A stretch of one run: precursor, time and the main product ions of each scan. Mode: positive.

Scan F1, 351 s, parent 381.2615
381.2606 100
171.0631 46
173.0788 13
172.0673 4
149.0211 2

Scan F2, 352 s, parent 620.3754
540.0063 100
477.9898 40
558.0182 31
393.9716 22
475.9951 19
455.9880 18
413.9778 15
415.9736 13
331.9561 12
457.9820 8
351.9616 8
541.0090 8
353.9560 8
289.9445 6
269.9389 5
333.9499 5
478.9879 4
291.9362 4
559.0240 4
373.9642 3
287.9489 3
329.9596 3
290.9272 3
309.9503 3
416.9578 3
456.9915 3
125.9924 3
354.9399 3

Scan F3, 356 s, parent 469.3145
469.3137 100
259.1155 52
171.0633 9
260.1200 8
215.0892 8
261.1311 6
173.0779 3
467.2957 2
365.2635 2
217.1057 1
127.0376 1
321.2339 1
129.0524 1
363.2483 1

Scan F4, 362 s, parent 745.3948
745.3938 100
743.4159 1

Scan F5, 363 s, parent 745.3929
745.3947 100

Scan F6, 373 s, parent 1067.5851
1067.5845 100
602.3632 21
448.2241 12
466.2318 11
748.4083 7
766.4222 6
302.1747 6
603.3615 6
449.2076 4
137.1334 4
902.5262 4
749.4027 3
303.1764 3
903.5522 3
768.4140 2
478.2349 2
584.3373 2
450.2090 2
178.0561 2
601.3670 2
454.3498 2
133.0895 2
166.0460 2
467.2411 2
154.1595 2
301.1953 2
904.5588 2
767.4086 1

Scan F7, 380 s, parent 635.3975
635.3970 100
357.1584 4
612.3625 4
90.9759 3

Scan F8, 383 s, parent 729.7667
729.7647 100
307.2625 15
89.0609 10
685.4072 8
686.0761 6
685.7386 6
133.0866 5
727.4227 5
109.0997 4
308.2689 3
427.2002 3
727.7617 3
305.1635 3
525.2953 3
289.2517 2
107.0854 2
657.3718 2
177.1107 2
613.3510 2
642.0612 2
533.1275 2

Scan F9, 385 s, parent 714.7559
714.7545 100
307.2661 15
670.7205 8
671.0638 7
133.0859 6
569.3192 5
712.7517 5
671.3886 5
89.0608 4
613.3423 4
437.2337 4
700.4194 4
308.2697 3
625.3499 3
581.3152 3
712.4355 3
713.0897 3
643.9947 3
570.3229 3

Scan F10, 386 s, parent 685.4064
685.4033 100
307.2656 21
89.0605 10
683.7410 7
481.2648 7
177.1139 5
652.6324 5
226.9527 5
109.1060 4
642.3774 4
133.0858 4
651.8718 4
179.1772 4
614.3527 4
537.3024 4

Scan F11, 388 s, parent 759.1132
759.1147 100
715.4173 16
177.1133 15
757.4283 14
307.2655 14
755.4335 12
701.4009 12
671.0702 11
140.0704 11
756.4449 10
325.2744 9

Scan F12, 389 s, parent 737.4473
737.4470 100
307.2645 8
734.0967 4
133.0863 3
734.4366 2
308.2652 2
177.1122 2
89.0584 2
735.1069 1
735.4360 1
690.0767 1
305.2462 1
658.3757 1
216.9280 1
690.7396 1
671.4077 1

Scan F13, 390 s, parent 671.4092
671.4093 100
307.2667 13
646.0479 9
646.3803 8
646.7137 7
89.0607 4
133.0860 3
647.0470 3
657.3776 2
668.3975 2
262.9212 2
613.3419 2
308.2710 2
602.0142 2
177.1073 2
669.3690 2
569.3167 2
128.9532 2
647.3797 2

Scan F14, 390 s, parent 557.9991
557.9964 100
307.2624 10
133.0832 10
95.0848 8
556.3217 8
81.0700 7
80.0544 6
216.9193 6
128.9528 6
87.0439 5

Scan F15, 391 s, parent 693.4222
693.4200 100
690.4075 22
307.2632 13
690.0751 12
690.7415 11
691.0753 7
646.0463 4
308.2672 4
691.4113 4
133.0863 4
646.3799 4
89.0603 3
646.7165 2
177.1117 1
675.3998 1
675.7322 1
245.2241 1
690.9059 1
123.1170 1
602.3580 1
676.0739 1
647.0489 1
289.2522 1
135.1129 1
481.2642 1
263.2392 1
631.3719 1
121.1007 1

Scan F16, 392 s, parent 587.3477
587.3464 100
307.2629 16
133.0868 5
481.2612 4
308.2653 4
585.3419 4
585.6758 4
89.0605 4
569.3137 4
525.2864 3
584.3477 3
245.2276 2
437.2355 2
543.3208 2
109.1001 2
95.0868 2
144.0750 2
134.0906 2
584.8488 2
177.1127 1
543.9960 1
543.6522 1
583.8637 1
570.3195 1
449.2301 1

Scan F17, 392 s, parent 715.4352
715.4336 100
307.2623 12
133.0860 4
308.2665 3
89.0606 2
690.4094 2
712.4247 2
690.7413 1
177.1112 1
690.0735 1
712.9283 1
713.4232 1
649.4000 1
245.2315 1
437.2307 1
649.8987 1
95.0842 1
123.1152 1

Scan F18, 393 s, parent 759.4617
759.4600 100
307.2627 11
133.0863 4
308.2664 3
89.0604 2
177.1112 1
756.4502 1
756.9521 1
693.4202 1
693.9236 1
694.4249 1
757.4567 1
309.2734 1
734.4339 1
289.2522 1
221.1387 1

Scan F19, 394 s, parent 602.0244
602.0222 100
307.2627 15
600.0171 5
558.3293 4
89.0609 4
133.0865 4
600.3521 3
557.9960 3
569.3174 2
177.1116 2
95.0838 2
263.2355 2
481.2652 2
109.1015 2
306.2138 1
437.2401 1
308.2718 1
328.2222 1
245.2255 1
589.3314 1

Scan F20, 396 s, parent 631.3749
631.3723 100
307.2642 14
587.6780 10
89.0616 7
587.3493 6
627.8859 6
629.7048 6
308.2696 6
629.3711 5
588.0219 4
628.3848 4
617.0267 3
569.3089 2
628.8704 2
133.0875 2
613.3288 2
87.0433 2
437.2413 2
177.1095 2
365.1507 2
537.2915 2

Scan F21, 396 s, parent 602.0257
602.0216 100
307.2673 7
558.0041 7
600.3545 7
128.9540 4
200.9527 4
493.2613 4
133.0864 4
308.2695 3
437.2410 3
89.0580 3
95.0864 3
262.9250 2
600.2864 2
278.8930 2
132.9897 2
137.1334 2
558.3304 2

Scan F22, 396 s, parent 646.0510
646.0496 100
644.0070 16
644.3763 11
213.1829 11
307.2581 8
602.0229 7
643.3781 6
371.1625 6
602.3560 6
89.0614 6
602.6862 5
133.1001 4
236.9191 4
145.0986 4

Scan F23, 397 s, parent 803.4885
803.4870 100
307.2632 11
133.0849 4
213.1854 4
308.2688 3
737.4485 3
89.0595 2
801.4637 2
158.9674 1
800.4726 1
738.4523 1
226.9553 1
214.1858 1
134.0881 1
690.0760 1

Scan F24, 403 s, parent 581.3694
581.3648 100
307.2634 27
308.2650 12
578.0053 9
546.3367 7
578.3419 7
128.9525 6
569.3290 5
525.2908 4
89.0613 4
133.0866 4
405.1989 4

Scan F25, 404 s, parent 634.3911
634.3902 100
307.2639 6
308.2690 1
133.0865 1
89.0610 1
631.3829 1
577.3403 1

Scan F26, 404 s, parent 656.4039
656.4030 100
307.2633 5
590.8646 3
590.3644 2
133.0862 1
308.2662 1
653.3990 1
343.2213 1
653.8975 1
599.3588 1
89.0608 1

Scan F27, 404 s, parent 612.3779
612.3766 100
307.2638 6
308.2671 2
89.0610 1
133.0863 1
555.8268 1
609.3673 1
609.8679 1
555.3247 1
610.3695 1
343.2213 1

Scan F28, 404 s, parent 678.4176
678.4161 100
612.3745 10
343.2234 5
612.8781 5
307.2655 4
308.2654 3
590.3627 1
613.3856 1
675.4067 1
133.0898 1
177.1125 1
371.1617 1
393.2083 1
546.8424 1
344.2262 1
200.9542 1
529.2902 1
221.1408 1
657.3737 1

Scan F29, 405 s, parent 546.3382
546.3375 100
307.2631 7
308.2660 2
89.0609 1
133.0864 1
109.1014 1
489.2860 1
543.3309 1
95.0863 1
245.2263 1
81.0709 1
489.7849 1

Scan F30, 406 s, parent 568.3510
568.3508 100
307.2624 6
308.2654 2
133.0860 1
502.3108 1
511.2992 1
502.8074 1
565.3453 1
119.0838 1
566.3437 1

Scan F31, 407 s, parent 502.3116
502.3116 100
499.3487 35
307.2625 20
500.3528 5
431.2804 5
308.2687 3
183.1426 3
225.1828 3
147.1171 3
281.0458 3

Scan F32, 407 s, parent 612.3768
612.3766 100
307.2630 5
133.0852 2
308.2679 1
609.3696 1
546.3375 1
89.0600 1

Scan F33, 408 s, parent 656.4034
656.4023 100
590.3598 4
307.2638 3
133.0848 3
590.8627 2
308.2650 2
653.8990 1
89.0580 1
309.2699 1
591.3745 1
653.3967 1
158.9648 1
263.2365 1
177.1117 1

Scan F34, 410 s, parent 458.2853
458.2841 100
307.2624 13
455.3228 6
419.2172 5
95.0853 5

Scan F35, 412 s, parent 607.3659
607.3658 100
227.2000 10
307.2647 3
228.2059 2
89.0602 1
133.0842 1
200.9512 1
308.2718 1
177.1120 1

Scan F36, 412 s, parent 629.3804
629.3807 100
227.2001 11
563.3412 4
563.8397 4
133.0876 1
228.2044 1
564.3414 1
626.3627 1
89.0604 1
102.0684 1
220.9384 1
90.9764 1

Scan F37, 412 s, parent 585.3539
585.3531 100
227.2006 9
228.2047 1
519.3116 1
519.8156 1
133.0841 1

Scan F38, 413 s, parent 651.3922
651.3932 100
585.3535 22
585.8568 16
307.2624 8
227.1992 6
133.0855 3
586.3575 3
228.2021 3
563.8463 3
519.3102 2
649.3859 2

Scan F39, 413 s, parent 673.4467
673.4486 100
607.8658 7
607.3673 6
608.3737 5
541.3333 3
158.9618 3
519.3000 2
670.4287 2
519.8154 2
216.9262 2

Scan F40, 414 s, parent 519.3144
519.3141 100
227.2009 13
228.2045 2
516.3074 1
453.2767 1

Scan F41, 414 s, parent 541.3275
541.3274 100
227.2010 11
475.2892 5
475.7931 3
228.2032 2
431.2624 1
483.2710 1
453.2707 1
133.0850 1
432.2610 1
476.2908 1
461.2565 1
538.8168 1
453.7714 1
431.7630 1
441.2395 1

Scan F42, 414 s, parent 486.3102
227.2008 100
228.2043 17
453.2744 13
453.7763 5
333.1890 4
89.0600 3
133.0860 3
377.2168 2

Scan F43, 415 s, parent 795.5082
795.5088 100
795.8866 1
795.9836 1

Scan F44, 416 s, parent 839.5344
839.5344 100
227.2009 1

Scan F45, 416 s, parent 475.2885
475.2877 100
227.1998 38
228.2037 8
472.2772 2
472.7708 2
133.0851 2
219.1091 2
89.0603 2
372.1914 1
95.0842 1
473.3440 1
218.1033 1
174.0726 1
83.0882 1
229.2028 1
277.0954 1

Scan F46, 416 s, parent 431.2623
227.2005 100
431.2626 36
228.2049 12
89.0601 8
174.0729 6
196.0849 5
428.7538 5
218.0994 4
428.2529 4
251.0793 4
233.0695 3
189.0452 3
309.2809 3
133.0860 3
95.0859 3
139.0510 2
109.1014 2

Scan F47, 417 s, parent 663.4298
663.4308 100
463.2519 1

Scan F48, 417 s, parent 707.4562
707.4572 100
707.8126 1
707.9050 1

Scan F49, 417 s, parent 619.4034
619.4046 100
419.2264 1

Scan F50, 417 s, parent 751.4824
751.4824 100

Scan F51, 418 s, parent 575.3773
575.3781 100
375.1998 1

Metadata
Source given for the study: Marine Sediment
Mass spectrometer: impact
Study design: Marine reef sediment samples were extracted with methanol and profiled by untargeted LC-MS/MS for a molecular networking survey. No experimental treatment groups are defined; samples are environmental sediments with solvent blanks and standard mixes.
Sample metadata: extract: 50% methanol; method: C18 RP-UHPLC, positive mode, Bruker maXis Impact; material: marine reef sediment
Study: SEED Sediment Samples Dec 2018
Accession: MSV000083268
